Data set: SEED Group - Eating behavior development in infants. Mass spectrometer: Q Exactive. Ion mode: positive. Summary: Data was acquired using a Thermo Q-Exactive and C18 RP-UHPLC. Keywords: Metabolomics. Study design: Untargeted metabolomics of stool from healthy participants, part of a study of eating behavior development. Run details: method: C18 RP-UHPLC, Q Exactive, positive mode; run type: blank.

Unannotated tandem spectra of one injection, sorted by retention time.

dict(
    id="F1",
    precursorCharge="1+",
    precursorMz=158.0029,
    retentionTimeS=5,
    mzs=[55.935,78.997,97.008,106.992,125.002,128.951,135.945,146.961],
    intensities=[13,10,44,49,100,14,6,7]
)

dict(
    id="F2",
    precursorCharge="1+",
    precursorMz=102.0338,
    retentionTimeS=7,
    mzs=[56.965,70.013,79.018,84.960,88.023,97.008],
    intensities=[100,10,56,24,22,17]
)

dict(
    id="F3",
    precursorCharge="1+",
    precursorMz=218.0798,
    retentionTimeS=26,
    mzs=[84.960,88.953,102.970,118.086,149.012,173.012,180.931,190.087,191.024,191.941,198.985,200.128,200.165,200.925,200.947,208.926,218.081],
    intensities=[24,4,6,11,5,5,8,6,6,15,5,100,11,7,8,4,27]
)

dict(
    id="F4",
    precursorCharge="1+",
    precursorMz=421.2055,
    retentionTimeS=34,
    mzs=[64.931,85.122,109.848,134.961,140.152,170.184,227.201,309.685,318.065,341.654,380.387,380.906,421.203],
    intensities=[3,4,4,4,4,4,56,4,4,5,5,29,100]
)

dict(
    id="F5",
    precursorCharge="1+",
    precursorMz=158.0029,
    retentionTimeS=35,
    mzs=[55.935,78.997,97.008,106.992,125.003,128.951,135.945,146.961],
    intensities=[9,9,44,46,100,10,5,6]
)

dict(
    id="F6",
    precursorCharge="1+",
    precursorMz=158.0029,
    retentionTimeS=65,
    mzs=[55.935,78.997,97.008,106.992,125.002,128.951,146.961],
    intensities=[8,10,44,46,100,9,5]
)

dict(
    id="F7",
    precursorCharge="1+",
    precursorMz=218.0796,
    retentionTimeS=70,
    mzs=[56.965,84.960,88.953,102.971,131.001,149.012,162.921,173.012,177.007,180.931,182.936,190.086,191.023,191.941,192.941,194.944,199.996,200.071,200.128,200.165,200.926,200.947,201.131,201.946,218.080],
    intensities=[5,37,5,7,5,9,5,5,4,11,11,8,5,28,6,37,7,4,100,9,11,23,4,5,29]
)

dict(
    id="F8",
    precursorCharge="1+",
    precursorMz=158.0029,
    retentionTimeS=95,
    mzs=[55.935,78.997,97.008,106.992,125.003,128.951,146.961],
    intensities=[7,9,44,44,100,7,5]
)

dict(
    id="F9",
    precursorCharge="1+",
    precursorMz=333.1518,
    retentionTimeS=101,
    mzs=[84.960,93.886,135.003,148.189,149.060,227.201,233.246,302.896,310.379,314.875,315.877,317.372,319.383,319.881,320.884,333.152],
    intensities=[5,2,14,2,2,15,2,10,3,4,3,2,7,3,3,100]
)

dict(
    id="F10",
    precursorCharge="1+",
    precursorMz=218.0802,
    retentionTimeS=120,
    mzs=[56.965,81.033,84.960,88.953,102.971,131.001,149.012,162.921,172.953,173.012,176.070,177.008,180.931,182.936,190.087,191.023,191.941,192.941,194.944,199.997,200.128,200.165,200.926,200.947,201.131,201.946,208.927,218.081],
    intensities=[4,5,37,5,7,4,11,4,4,5,4,5,9,7,6,6,28,6,31,8,100,10,9,19,5,4,6,26]
)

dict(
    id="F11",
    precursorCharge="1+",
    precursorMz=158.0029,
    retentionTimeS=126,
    mzs=[55.935,78.997,97.008,106.992,125.002,128.951],
    intensities=[4,9,45,48,100,5]
)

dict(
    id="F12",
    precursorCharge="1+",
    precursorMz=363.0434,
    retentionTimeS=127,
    mzs=[84.960,180.044,198.054,208.040,226.050,232.928,250.939,317.037,335.048,353.059,354.063,363.044],
    intensities=[12,8,5,28,12,13,6,7,37,100,7,52]
)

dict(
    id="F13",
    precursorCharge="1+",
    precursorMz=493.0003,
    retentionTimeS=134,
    mzs=[85.917,90.977,111.849,220.936,232.929,250.939,337.015,353.059,371.070,409.017,427.026,446.995,465.007,483.016],
    intensities=[6,6,6,6,29,11,6,23,35,8,23,9,100,37]
)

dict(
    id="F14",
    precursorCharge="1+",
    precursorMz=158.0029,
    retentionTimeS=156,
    mzs=[78.997,97.008,106.992,125.002],
    intensities=[10,44,45,100]
)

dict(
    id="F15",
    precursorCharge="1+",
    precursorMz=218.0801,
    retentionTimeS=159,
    mzs=[84.081,84.960,88.952,102.970,149.012,172.076,172.952,176.070,177.007,180.932,182.936,190.087,191.941,194.944,199.997,200.128,200.165,200.926,200.947,203.933,208.926,218.081],
    intensities=[4,26,5,5,9,5,7,4,6,9,6,5,17,18,8,100,11,6,12,4,4,26]
)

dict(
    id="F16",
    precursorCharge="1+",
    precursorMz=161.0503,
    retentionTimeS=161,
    mzs=[56.965,72.081,72.937,84.960,90.948,97.008,100.076,102.970,113.964,114.128,120.981,131.974,134.012,138.034,139.052,143.997,161.050],
    intensities=[5,5,7,100,4,4,4,23,28,5,9,17,5,53,7,7,9]
)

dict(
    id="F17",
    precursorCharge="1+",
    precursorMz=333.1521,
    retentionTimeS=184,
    mzs=[84.960,100.076,124.833,135.003,150.075,150.094,190.828,227.201,237.161,333.151],
    intensities=[2,2,2,27,2,2,2,19,2,100]
)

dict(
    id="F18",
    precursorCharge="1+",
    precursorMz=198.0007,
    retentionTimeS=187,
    mzs=[84.960,106.992,125.002,156.974,158.003,174.985,179.990,198.001],
    intensities=[5,7,14,8,6,100,4,34]
)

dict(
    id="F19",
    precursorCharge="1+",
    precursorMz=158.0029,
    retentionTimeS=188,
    mzs=[78.997,97.008,106.992,125.003],
    intensities=[9,43,44,100]
)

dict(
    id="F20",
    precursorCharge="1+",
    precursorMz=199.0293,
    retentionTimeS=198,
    mzs=[84.960,97.008,106.992,125.003,128.951,146.962,156.974,158.003,166.950,174.985,175.955,175.984,176.013,176.981,184.961,194.991],
    intensities=[22,15,37,86,6,5,8,38,4,100,13,11,22,25,9,4]
)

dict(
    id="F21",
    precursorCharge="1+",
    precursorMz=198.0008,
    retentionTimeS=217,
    mzs=[84.960,97.008,106.992,125.003,156.974,158.003,174.985,175.955,176.013,179.990,198.001],
    intensities=[6,4,11,24,8,11,100,5,7,4,34]
)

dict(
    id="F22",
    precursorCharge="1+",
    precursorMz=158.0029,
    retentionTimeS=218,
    mzs=[78.997,97.008,106.992,125.003],
    intensities=[9,45,43,100]
)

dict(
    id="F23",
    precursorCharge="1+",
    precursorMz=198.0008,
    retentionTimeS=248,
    mzs=[84.960,97.008,106.992,125.003,156.974,158.003,174.985,175.956,176.013,179.990,198.001],
    intensities=[8,6,17,38,8,18,100,6,9,4,33]
)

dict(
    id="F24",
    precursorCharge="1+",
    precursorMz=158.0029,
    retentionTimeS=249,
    mzs=[78.997,97.008,106.992,125.003],
    intensities=[8,43,43,100]
)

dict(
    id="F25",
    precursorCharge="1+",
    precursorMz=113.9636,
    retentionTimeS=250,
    mzs=[62.024,70.029,71.029,72.937,80.035,84.960,90.948,100.024],
    intensities=[4,6,100,23,18,5,11,5]
)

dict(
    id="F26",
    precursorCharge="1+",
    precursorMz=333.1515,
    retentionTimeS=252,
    mzs=[84.960,94.132,135.003,149.059,154.987,227.201,258.943,268.806,291.894,333.152],
    intensities=[3,2,26,3,2,20,4,2,3,100]
)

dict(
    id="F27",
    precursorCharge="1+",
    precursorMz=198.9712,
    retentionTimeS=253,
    mzs=[84.960,97.008,106.992,125.003,128.951,156.974,158.003,174.985,175.956,175.984,176.013,176.981,184.961],
    intensities=[14,19,42,100,4,4,44,60,9,5,22,13,6]
)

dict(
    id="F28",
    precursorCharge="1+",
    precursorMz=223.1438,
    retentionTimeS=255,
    mzs=[113.964,141.958,155.975,158.970,159.969,174.984,176.981,177.007,177.956,177.980,181.134,181.986,194.991,195.149,199.997,200.971,223.144],
    intensities=[14,10,9,5,13,5,100,6,6,5,7,7,19,6,93,5,6]
)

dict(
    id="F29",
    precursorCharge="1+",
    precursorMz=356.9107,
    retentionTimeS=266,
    mzs=[90.977,220.935,288.921,320.859],
    intensities=[100,60,21,4]
)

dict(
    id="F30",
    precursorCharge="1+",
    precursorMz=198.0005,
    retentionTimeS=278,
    mzs=[84.959,97.008,106.992,125.002,156.974,158.003,170.118,174.985,175.955,176.013,179.990,184.961,193.002,198.001],
    intensities=[12,8,24,62,8,28,6,100,7,15,5,5,6,45]
)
